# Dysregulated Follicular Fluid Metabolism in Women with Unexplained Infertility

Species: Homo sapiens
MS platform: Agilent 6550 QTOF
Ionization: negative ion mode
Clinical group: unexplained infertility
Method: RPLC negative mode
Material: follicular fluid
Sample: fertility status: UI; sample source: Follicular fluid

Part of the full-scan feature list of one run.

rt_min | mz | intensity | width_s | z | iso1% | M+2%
1.45 | 207.064 | 5.4e2 | 13 | - | - | -
1.45 | 125.057 | 5.4e2 | 12 | - | - | -
1.45 | 178.828 | 4.3e2 | 9 | - | - | -
1.47 | 310.879 | 2.7e3 | 30 | - | - | -
1.47 | 164.069 | 1.6e3 | 15 | - | - | -
1.47 | 130.086 | 1.5e3 | 15 | - | - | -
1.47 | 206.858 | 1.5e3 | 24 | - | - | -
1.47 | 195.050 | 1.0e3 | 18 | - | - | -
1.47 | 238.980 | 1.0e3 | 15 | - | - | -
1.47 | 202.107 | 9.6e2 | 13 | - | - | -
1.47 | 230.103 | 9.0e2 | 16 | - | - | -
1.47 | 172.922 | 6.2e2 | 12 | - | - | -
1.47 | 214.863 | 6.0e2 | 7 | - | - | -
1.47 | 229.024 | 5.5e2 | 9 | - | - | -
1.47 | 188.854 | 5.4e2 | 20 | - | - | -
1.47 | 333.104 | 3.6e2 | 7 | - | - | -
1.48 | 245.091 | 2.2e3 | 24 | - | - | -
1.48 | 163.039 | 9.3e2 | 19 | - | - | -
1.48 | 297.098 | 8.7e2 | 8 | - | - | -
1.48 | 186.855 | 8.4e2 | 34 | - | - | -
1.48 | 290.832 | 6.6e2 | 8 | - | - | -
1.48 | 146.986 | 6.2e2 | 9 | - | - | -
1.48 | 244.118 | 6.0e2 | 18 | - | - | -
1.48 | 227.981 | 5.7e2 | 8 | - | - | -
1.48 | 263.097 | 5.7e2 | 8 | - | - | -
1.48 | 152.035 | 5.6e2 | 19 | - | - | -
1.48 | 218.927 | 4.6e2 | 11 | - | - | -
1.48 | 178.988 | 4.1e2 | 13 | - | - | -
1.50 | 227.100 | 1.2e3 | 15 | - | - | -
1.50 | 229.114 | 8.7e2 | 10 | - | - | -
1.50 | 261.015 | 7.3e2 | 11 | - | - | -
1.50 | 182.080 | 7.0e2 | 15 | - | - | -
1.50 | 273.971 | 6.5e2 | 8 | - | - | -
1.50 | 114.055 | 5.9e2 | 22 | - | - | -
1.50 | 224.996 | 5.8e2 | 7 | - | - | -
1.50 | 214.859 | 5.6e2 | 10 | - | - | -
1.50 | 228.989 | 5.4e2 | 8 | - | - | -
1.50 | 215.095 | 5.1e2 | 9 | - | - | -
1.50 | 205.106 | 4.9e2 | 5 | - | - | -
1.50 | 346.993 | 4.7e2 | 12 | - | - | -
